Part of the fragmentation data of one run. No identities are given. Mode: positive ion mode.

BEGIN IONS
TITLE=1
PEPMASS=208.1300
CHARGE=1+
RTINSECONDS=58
84.9598 100
102.9702 21
120.9808 9
125.9863 17
143.9968 42
149.0598 8
150.0659 6
162.0074 5
208.1330 8
END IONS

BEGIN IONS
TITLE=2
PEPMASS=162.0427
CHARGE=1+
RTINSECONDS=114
51.0281 5
52.9564 5
68.0028 6
71.0914 6
73.0287 8
84.9600 10
105.0336 10
121.0164 95
122.0836 11
139.0267 95
139.9823 29
162.0430 100
END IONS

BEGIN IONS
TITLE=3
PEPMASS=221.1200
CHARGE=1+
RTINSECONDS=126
57.0704 49
90.9767 12
109.9499 5
111.9684 10
139.9639 8
147.0442 100
153.9798 11
156.9700 7
157.9744 11
162.1026 7
165.0545 56
203.1068 11
END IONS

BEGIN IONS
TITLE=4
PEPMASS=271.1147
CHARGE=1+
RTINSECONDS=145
64.9781 4
80.9482 33
82.9450 26
124.0868 9
153.1016 6
172.8794 6
186.0994 6
230.1418 9
271.1152 100
END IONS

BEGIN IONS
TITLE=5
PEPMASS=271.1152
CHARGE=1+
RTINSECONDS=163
57.0705 7
71.0858 10
230.1402 8
267.7804 7
271.1144 100
END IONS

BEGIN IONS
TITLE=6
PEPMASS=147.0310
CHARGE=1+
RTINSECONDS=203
56.9653 6
64.9277 9
83.0130 9
84.9598 100
88.9527 16
92.0180 8
102.9704 22
102.9892 6
105.9538 6
120.9809 15
123.9644 60
124.0150 45
142.0255 6
143.9968 14
END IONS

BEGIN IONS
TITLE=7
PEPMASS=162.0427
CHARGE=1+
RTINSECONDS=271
73.0287 5
80.9453 10
84.9599 56
87.0446 5
89.9914 5
102.9703 9
103.0238 5
116.9664 32
121.0161 42
138.9861 9
139.0266 40
139.9823 100
140.0297 11
162.0431 49
END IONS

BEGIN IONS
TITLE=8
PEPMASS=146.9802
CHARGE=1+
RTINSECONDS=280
64.9277 15
83.0130 5
92.0182 9
104.0454 11
105.9545 4
123.9644 100
124.0149 70
142.0257 10
146.9803 5
END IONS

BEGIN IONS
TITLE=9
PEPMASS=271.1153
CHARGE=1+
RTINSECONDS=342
126.8584 5
135.9501 6
151.0964 5
230.1410 10
271.1143 100
END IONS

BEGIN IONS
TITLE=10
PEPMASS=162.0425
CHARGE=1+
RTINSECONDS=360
95.9391 5
99.9096 4
105.0340 7
111.9683 7
113.9640 4
116.9719 9
117.9801 17
119.9574 7
121.0162 89
121.0762 6
122.0716 5
139.0269 89
139.9819 7
162.0430 100
END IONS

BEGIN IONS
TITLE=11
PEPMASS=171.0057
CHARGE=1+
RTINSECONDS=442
90.9033 15
99.0034 11
122.0193 63
125.9611 7
130.9663 11
131.9301 14
132.0038 27
148.9772 26
149.9405 40
150.0143 100
END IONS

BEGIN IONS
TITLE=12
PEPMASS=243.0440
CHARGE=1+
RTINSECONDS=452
80.9482 5
179.0025 13
197.0123 100
215.0229 37
END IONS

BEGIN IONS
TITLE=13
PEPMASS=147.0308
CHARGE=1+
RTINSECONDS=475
64.9277 12
83.0130 5
84.9598 6
88.9527 5
97.0078 5
104.0457 13
105.9539 5
122.0194 11
123.9644 93
124.0149 100
142.0253 11
147.0315 4
END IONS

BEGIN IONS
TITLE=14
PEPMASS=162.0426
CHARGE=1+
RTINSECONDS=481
80.9454 11
84.9598 66
102.9703 14
107.0490 26
116.9661 45
121.0160 60
135.0805 9
138.9861 9
139.0272 53
139.9820 100
140.0297 9
162.0426 72
END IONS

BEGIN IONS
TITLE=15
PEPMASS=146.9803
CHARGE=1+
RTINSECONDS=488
64.9277 20
69.0340 5
84.9595 5
104.0455 13
105.9540 6
123.9644 100
124.0150 75
142.0256 11
END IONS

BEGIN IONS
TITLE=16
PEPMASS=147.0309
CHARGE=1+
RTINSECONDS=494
61.0400 4
64.9277 13
69.0338 4
104.0456 11
105.9540 9
123.9645 100
124.0151 73
142.0261 5
END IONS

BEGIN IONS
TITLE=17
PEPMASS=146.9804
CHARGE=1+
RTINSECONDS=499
64.9277 18
83.0129 10
104.0454 12
105.9537 8
123.9645 100
124.0152 52
142.0257 9
END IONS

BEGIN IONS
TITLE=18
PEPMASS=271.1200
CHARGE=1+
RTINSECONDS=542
80.9480 90
82.9450 100
124.0869 23
134.0476 27
141.9356 23
148.0870 27
155.8092 19
171.9512 21
END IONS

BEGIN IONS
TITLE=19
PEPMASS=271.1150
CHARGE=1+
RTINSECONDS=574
54.0737 3
97.1000 4
106.9895 3
130.9313 5
148.0865 7
225.1117 5
230.1407 8
255.2957 4
271.1147 100
END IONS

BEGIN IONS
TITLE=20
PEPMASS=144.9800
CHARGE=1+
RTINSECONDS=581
62.9294 17
85.0397 10
103.9555 9
121.9662 100
144.9822 6
END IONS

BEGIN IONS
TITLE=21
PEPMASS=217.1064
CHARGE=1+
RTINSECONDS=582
135.0661 6
135.9267 10
151.9398 6
153.9368 52
175.0981 7
176.0816 9
217.1053 100
END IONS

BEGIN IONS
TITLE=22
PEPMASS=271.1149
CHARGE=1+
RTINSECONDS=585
64.9779 2
71.9026 2
73.9136 3
124.0874 5
148.0872 5
230.1407 12
271.1151 100
END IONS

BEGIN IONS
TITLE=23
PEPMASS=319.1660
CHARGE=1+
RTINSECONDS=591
64.9776 2
73.9180 2
80.9481 18
82.9450 12
90.9769 5
154.1911 2
182.8944 3
319.1663 100
END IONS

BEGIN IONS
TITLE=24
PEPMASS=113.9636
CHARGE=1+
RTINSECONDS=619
71.0294 100
72.9374 14
80.0346 23
90.9477 8
91.0011 11
END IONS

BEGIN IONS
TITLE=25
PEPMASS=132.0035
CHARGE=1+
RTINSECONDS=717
71.9296 6
72.9374 100
86.0966 7
88.0043 10
88.0233 8
90.9032 22
90.9477 47
97.0079 13
99.0032 35
107.9503 9
108.9584 13
113.9637 65
122.0192 77
125.9611 12
END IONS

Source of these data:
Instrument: Q Exactive
Study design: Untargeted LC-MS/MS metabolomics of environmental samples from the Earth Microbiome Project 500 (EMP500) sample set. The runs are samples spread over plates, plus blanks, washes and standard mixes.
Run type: blank
Method: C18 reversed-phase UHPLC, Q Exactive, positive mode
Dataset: EMP 500 Metabolomics
Tags: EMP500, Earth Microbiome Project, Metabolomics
